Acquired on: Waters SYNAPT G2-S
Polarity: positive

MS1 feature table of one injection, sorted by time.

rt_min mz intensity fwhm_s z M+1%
22.26 447.254 6.7e2 4 - -
22.30 175.625 4.8e2 5 - -
22.31 205.161 4.7e2 1 - -
22.36 446.269 5.7e2 1 - -
22.42 175.626 5.5e2 2 - -
22.42 205.162 5.3e2 1 - -
22.45 447.252 8.3e2 2 1 33
22.53 205.162 4.7e2 5 - -
22.55 229.050 7.4e2 3 - -
22.62 158.996 4.6e2 3 - -
22.64 491.278 9.8e2 2 - -
22.65 175.625 5.5e2 2 - -
22.68 345.282 5.1e2 1 - -
22.69 331.214 6.0e2 1 - -
22.71 446.267 6.2e2 1 1 15
22.74 291.137 5.8e2 1 - -
22.75 140.002 4.6e2 1 - -
22.75 446.266 5.2e2 7 - -
22.75 98.976 1.2e3 13 - -
22.77 331.212 5.2e2 1 - -
22.78 446.264 5.3e2 1 - -
22.78 205.163 4.5e2 10 - -
22.80 344.280 1.4e3 1 - -
22.82 158.996 4.5e2 1 - -
22.83 446.266 6.1e2 1 - -
22.88 491.277 9.1e2 2 - -
22.89 345.280 4.6e2 1 - -
22.90 175.625 6.2e2 1 - -
22.92 205.162 4.8e2 2 - -
22.92 448.259 4.6e2 3 - -
23.00 229.050 7.9e2 1 - -
23.01 291.137 5.3e2 2 - -
23.02 331.212 6.5e2 1 - -
23.02 229.050 5.1e2 2 - -
23.04 491.277 8.5e2 5 - -
23.07 175.625 5.4e2 1 - -
23.09 291.135 4.7e2 2 - -
23.17 491.279 5.4e2 3 - -
23.19 175.626 4.8e2 3 - -
23.22 229.050 5.6e2 4 - -
